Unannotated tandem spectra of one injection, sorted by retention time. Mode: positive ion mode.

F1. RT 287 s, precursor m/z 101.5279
56.965(100.0) 70.013(17.7) 79.018(53.2) 88.023(15.8)

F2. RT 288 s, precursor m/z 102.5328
56.965(100.0) 70.013(9.6) 79.018(48.4) 88.024(16.5)

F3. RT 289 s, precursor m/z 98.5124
56.965(100.0)

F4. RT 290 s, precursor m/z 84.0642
56.050(100.0)

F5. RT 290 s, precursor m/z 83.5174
55.055(39.8) 56.050(100.0) 74.040(36.1)

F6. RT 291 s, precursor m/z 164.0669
56.966(7.0) 82.014(21.9) 100.025(100.0) 118.035(26.4) 123.040(21.3)
140.030(3.7) 140.982(6.4) 141.024(30.8) 141.051(7.8) 164.069(3.4)

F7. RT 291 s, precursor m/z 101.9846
56.965(100.0) 70.013(15.9) 79.018(51.2) 88.023(21.0)

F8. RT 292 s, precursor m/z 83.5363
53.075(13.4) 56.050(100.0) 80.935(15.3)

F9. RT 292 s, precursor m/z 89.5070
61.029(14.8) 70.066(7.8) 72.045(10.5) 72.081(100.0)

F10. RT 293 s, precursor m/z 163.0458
80.946(8.7) 84.960(4.4) 105.034(5.4) 116.966(12.1) 122.019(6.4)
138.034(6.9) 139.982(23.1) 140.030(100.0) 163.046(50.9)

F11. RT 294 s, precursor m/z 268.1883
61.022(3.5) 70.970(6.1) 70.974(5.4) 84.960(6.3) 137.847(3.1)
149.153(3.4) 234.952(19.8) 244.935(17.2) 244.957(4.5) 250.177(42.0)
268.187(100.0)

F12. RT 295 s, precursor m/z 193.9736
58.066(23.5) 107.049(17.1) 135.044(100.0)

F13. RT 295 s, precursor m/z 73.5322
51.244(8.3) 54.231(7.6) 55.055(84.9) 56.050(100.0) 57.034(47.2)
57.071(12.5) 64.578(7.0) 68.782(8.5)

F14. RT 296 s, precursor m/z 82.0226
56.965(100.0) 70.101(3.0) 79.018(7.3)

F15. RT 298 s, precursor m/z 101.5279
56.965(100.0) 70.013(18.0) 79.018(51.9) 88.023(15.0)

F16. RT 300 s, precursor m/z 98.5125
56.965(100.0)

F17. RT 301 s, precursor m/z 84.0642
56.050(100.0)

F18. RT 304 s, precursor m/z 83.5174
56.050(100.0) 57.217(19.1) 71.637(43.0) 74.351(18.4)

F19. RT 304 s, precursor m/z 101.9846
56.965(100.0) 70.013(11.2) 79.018(47.9) 88.024(26.2)

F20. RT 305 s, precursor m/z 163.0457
56.965(3.4) 80.945(7.8) 84.960(4.2) 105.034(6.5) 116.966(9.8)
122.019(6.7) 129.062(3.2) 138.034(6.2) 139.982(22.8) 140.030(100.0)
163.046(61.1)

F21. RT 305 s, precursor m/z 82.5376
54.320(22.4) 55.055(100.0) 56.965(48.8) 71.819(53.6)

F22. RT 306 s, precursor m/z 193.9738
58.066(25.3) 107.049(17.5) 135.044(100.0)

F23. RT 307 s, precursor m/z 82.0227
56.965(100.0) 70.877(3.0) 70.881(10.3)

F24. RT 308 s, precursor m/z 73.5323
55.055(9.8) 56.050(100.0) 56.616(6.4) 57.034(32.4) 57.874(5.4)
58.811(5.9) 67.019(6.8) 69.863(58.5)

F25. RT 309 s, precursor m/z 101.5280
56.965(100.0) 70.013(17.7) 79.018(50.9) 88.024(15.5)

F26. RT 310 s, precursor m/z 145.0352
60.987(4.1) 78.998(7.2) 97.008(11.3) 104.009(3.5) 121.966(6.0)
122.019(100.0) 145.035(13.5)

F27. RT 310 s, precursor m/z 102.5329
56.965(100.0) 70.013(16.4) 79.018(44.5) 88.024(20.2)

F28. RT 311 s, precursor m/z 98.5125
56.965(100.0)

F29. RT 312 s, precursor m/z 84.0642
55.055(3.3) 56.050(100.0) 67.055(3.4)

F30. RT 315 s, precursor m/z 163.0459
80.945(6.2) 84.960(5.0) 105.034(4.8) 116.966(11.0) 122.019(5.3)
138.034(9.1) 139.982(23.1) 140.030(100.0) 163.046(57.7)

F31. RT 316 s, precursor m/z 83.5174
53.762(20.4) 56.050(100.0) 59.907(23.9) 70.122(25.3)

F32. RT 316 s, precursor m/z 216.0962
56.965(18.6) 57.071(100.0) 69.070(3.7) 84.960(5.2) 92.950(5.2)
140.889(3.1) 165.049(11.1) 193.017(6.4) 193.080(5.0) 211.027(3.7)
216.096(3.4)

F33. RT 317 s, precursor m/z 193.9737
56.965(3.1) 58.066(26.7) 107.049(16.9) 135.044(100.0) 152.947(3.3)
170.957(3.9)

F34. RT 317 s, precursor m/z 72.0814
55.018(2.9) 55.055(43.0) 56.050(1.3) 57.058(11.7) 72.081(100.0)

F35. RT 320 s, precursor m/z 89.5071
61.029(16.7) 70.066(5.4) 72.045(13.6) 72.081(100.0)

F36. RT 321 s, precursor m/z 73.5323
51.655(6.9) 51.844(6.8) 56.050(100.0) 56.058(13.3) 57.034(33.0)
59.393(6.4) 63.102(5.8) 64.103(6.7) 71.781(6.6)

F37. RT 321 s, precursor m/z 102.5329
56.965(100.0) 70.013(7.3) 79.018(42.8) 88.023(22.5)

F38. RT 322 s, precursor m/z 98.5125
56.965(100.0) 70.066(3.2)

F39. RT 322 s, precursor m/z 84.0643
56.050(100.0) 67.055(3.7)

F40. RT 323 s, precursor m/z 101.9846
56.965(100.0) 70.013(15.1) 79.018(54.5) 88.023(25.8)

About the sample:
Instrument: Q Exactive Plus
Method: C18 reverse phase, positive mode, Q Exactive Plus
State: OK
Material: backyard soil
Setting: city: Binger
Extract: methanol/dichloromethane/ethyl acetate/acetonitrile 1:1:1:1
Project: Universtiy of Oklahoma USA soils 2019
